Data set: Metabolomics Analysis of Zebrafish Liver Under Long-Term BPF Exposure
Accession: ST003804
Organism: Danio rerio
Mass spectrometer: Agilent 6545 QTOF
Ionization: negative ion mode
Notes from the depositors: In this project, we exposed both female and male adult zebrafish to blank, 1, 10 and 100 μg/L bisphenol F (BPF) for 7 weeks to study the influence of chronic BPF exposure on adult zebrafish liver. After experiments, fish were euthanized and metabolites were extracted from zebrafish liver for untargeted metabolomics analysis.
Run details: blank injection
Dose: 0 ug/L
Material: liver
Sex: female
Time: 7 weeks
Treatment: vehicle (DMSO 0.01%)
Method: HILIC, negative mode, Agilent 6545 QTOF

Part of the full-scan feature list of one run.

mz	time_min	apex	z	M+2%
124.0	2.51	1.5e3	-	-
338.9	2.51	1.2e3	-	-
325.2	2.51	8.6e2	-	-
263.0	2.53	1.5e3	-	-
336.9	2.54	8.0e3	-	-
475.2	2.54	7.6e2	-	-
258.9	2.56	1.0e3	-	-
474.8	2.58	3.0e3	1	25
166.1	2.58	2.2e3	1	-
396.9	2.58	2.1e3	-	-
335.9	2.58	1.7e3	-	-
310.9	2.58	1.1e3	-	-
414.9	2.59	2.4e3	-	-
135.9	2.59	1.5e3	-	-
231.1	2.61	1.4e3	-	-
208.9	2.61	9.9e2	-	-
440.9	2.61	9.5e2	-	-
537.2	2.61	7.3e2	-	-
292.9	2.63	8.2e2	-	-
187.1	2.68	7.5e2	-	-
195.0	2.71	1.5e3	-	-
189.0	2.71	1.0e3	-	-
258.0	2.74	1.9e3	-	-
236.0	2.79	1.8e3	-	-
134.0	2.83	1.3e4	1	-
448.0	2.86	1.8e3	1	-
266.1	2.86	1.7e3	-	-
312.1	2.88	7.9e2	-	-
178.0	2.91	2.2e3	-	-
531.1	2.93	4.9e3	1	-
357.1	2.94	6.1e4	1	3
91.0	2.96	7.7e2	-	-
255.2	2.99	2.4e3	-	-
187.1	2.99	7.6e2	-	-
221.0	3.03	4.6e3	1	-
117.0	3.03	2.5e3	-	-
89.0	3.03	1.7e3	-	-
395.0	3.03	1.1e3	-	-
263.0	3.04	1.0e4	1	4
217.1	3.08	2.3e3	-	-
166.0	3.09	9.2e3	1	4
97.0	3.09	1.8e3	-	-
288.2	3.09	1.0e3	-	-
425.0	3.18	1.2e3	1	-
243.1	3.18	8.7e2	-	-
111.0	3.19	3.3e3	-	-
97.0	3.19	1.8e3	-	-
343.1	3.21	1.1e4	1	5
517.1	3.23	1.2e3	1	-
414.9	3.26	2.2e3	-	-
166.1	3.26	2.2e3	-	-
210.0	3.29	1.1e4	1	4
518.8	3.29	9.1e2	-	-
196.0	3.31	1.3e4	1	4
211.0	3.31	8.7e2	-	-
336.9	3.34	6.9e3	-	-
305.0	3.39	4.1e3	1	-
335.9	3.39	1.6e3	-	-
396.9	3.41	1.8e3	1	-
475.8	3.41	9.4e2	-	-
310.9	3.43	1.0e3	-	-
268.9	3.43	7.5e2	-	-
476.8	3.44	7.3e2	-	-
208.9	3.48	8.1e2	-	-
415.9	3.48	7.9e2	-	-
218.1	3.51	8.8e3	1	-
89.0	3.51	8.4e3	1	-
392.1	3.51	3.1e3	-	-
400.1	3.51	1.1e3	1	-
483.2	3.53	7.6e2	-	-
474.8	3.54	2.6e3	-	-
389.1	3.56	4.0e3	1	-
250.1	3.58	1.9e3	-	-
351.0	3.59	1.0e3	-	-
73.0	3.61	9.9e2	-	-
145.0	3.63	1.7e3	-	-
127.0	3.63	8.5e2	-	-
177.0	3.64	2.9e3	-	-
160.1	3.64	1.8e3	-	-
169.0	3.66	7.2e3	1	4
135.9	3.68	1.8e3	-	-
369.1	3.69	9.1e2	-	-
97.0	3.71	1.9e3	-	-
216.1	3.73	8.4e2	-	-
154.1	3.74	7.9e2	-	-
227.0	3.76	1.5e3	-	-
163.0	3.76	1.1e3	-	-
152.0	3.81	1.2e4	1	5
129.0	3.81	2.3e3	-	-
173.0	3.83	2.1e3	-	-
191.0	3.84	1.9e3	-	-
99.0	3.84	1.8e3	-	-
113.0	3.84	9.4e2	-	-
171.0	3.84	8.0e2	-	-
546.9	3.86	1.1e3	1	-
111.0	3.86	1.0e3	-	-
355.0	3.86	8.4e2	-	-
164.1	3.88	6.2e3	1	-
373.0	3.89	2.0e3	-	-
338.0	3.91	2.8e3	1	-
356.1	3.91	8.0e2	-	-
137.9	3.91	7.8e2	-	-
149.0	4.01	9.2e2	-	-
178.1	4.06	1.6e4	1	-
116.1	4.06	6.0e3	1	-
169.1	4.06	8.6e2	-	-
162.1	4.08	1.2e3	-	-
327.2	4.09	8.9e2	-	-
203.1	4.09	8.4e2	-	-
130.1	4.14	1.7e4	1	-
384.2	4.14	7.7e2	-	-
267.1	4.16	1.4e4	1	-
135.0	4.16	1.0e4	1	-
304.1	4.18	1.8e3	1	-
202.1	4.18	1.1e3	-	-
264.1	4.18	8.4e2	-	-
160.1	4.19	1.8e3	-	-
158.1	4.19	1.5e3	-	-
545.3	4.19	8.7e2	-	-
449.0	4.23	1.5e3	1	-
396.9	4.28	8.2e2	-	-
336.9	4.30	2.6e3	-	-
126.0	4.30	1.9e3	-	-
320.1	4.31	1.1e3	-	-
474.8	4.33	1.3e3	1	26
317.0	4.43	2.4e3	-	-
376.9	4.45	2.7e3	1	-
127.0	4.48	4.5e3	-	-
299.0	4.50	1.2e4	1	-
126.0	4.50	2.9e3	-	-
141.0	4.55	1.1e3	-	-
91.0	4.56	1.9e3	-	-
301.0	4.56	1.4e3	-	-
238.1	4.56	1.0e3	-	-
150.0	4.56	8.0e2	-	-
196.1	4.58	2.5e3	1	-
125.0	4.61	2.0e5	1	-
128.0	4.61	4.9e3	1	-
196.1	4.61	3.8e3	1	-
80.0	4.61	2.9e3	-	-
322.1	4.61	1.4e3	-	-
315.0	4.63	3.4e3	-	-
148.0	4.63	2.2e3	-	-
144.0	4.63	7.6e2	-	-
189.0	4.66	1.7e4	1	-
146.0	4.66	3.3e3	-	-
203.1	4.66	1.8e3	-	-
179.1	4.68	6.1e3	-	-
129.0	4.68	1.3e3	-	-
151.0	4.68	7.5e2	-	-
159.1	4.70	3.8e3	1	-
187.1	4.70	3.3e3	-	-
91.0	4.70	3.1e3	-	-
283.3	4.70	1.0e3	-	-
300.0	4.70	8.2e2	-	-
185.1	4.70	7.6e2	-	-
97.0	4.71	1.6e3	-	-
396.9	4.71	1.4e3	1	-
135.9	4.71	1.2e3	-	-
292.9	4.71	8.9e2	-	-
336.9	4.73	4.3e3	-	-
474.8	4.73	2.2e3	1	-
202.1	4.73	1.6e3	-	-
310.9	4.73	1.4e3	-	-
335.9	4.73	8.5e2	-	-
338.9	4.73	7.6e2	-	-
240.6	4.75	2.4e3	1	-
203.1	4.75	7.5e2	-	-
140.9	4.80	1.1e3	-	-
80.9	4.81	1.8e4	-	-
78.9	4.81	1.4e4	-	-
254.9	4.81	1.1e4	1	7
252.9	4.81	1.1e4	1	-
270.9	4.81	4.1e3	-	-
272.9	4.81	4.1e3	-	-
332.9	4.81	2.1e3	-	-
330.9	4.81	1.9e3	-	-
142.9	4.81	1.1e3	-	-
337.0	4.88	1.9e3	-	-
306.1	4.88	1.4e3	-	-
171.0	4.88	1.2e3	-	-
511.0	4.88	8.0e2	-	-
155.0	4.90	2.9e3	-	-
189.1	4.90	9.0e2	-	-
366.1	4.90	8.2e2	-	-
767.4	4.91	6.0e3	1	8
414.9	4.91	1.9e3	-	-
310.9	4.91	1.6e3	-	-
168.0	4.91	1.1e3	-	-
383.2	4.91	9.0e2	-	-
153.0	4.93	1.6e3	-	-
292.9	4.93	1.0e3	-	-
116.1	4.95	7.8e3	1	-
290.0	4.95	1.9e3	-	-
135.9	4.96	1.5e3	-	-
288.0	4.98	8.0e2	-	-
137.9	4.98	7.5e2	-	-
114.1	5.00	4.1e3	-	-
375.1	5.01	2.2e3	1	-
282.1	5.01	1.9e3	-	-
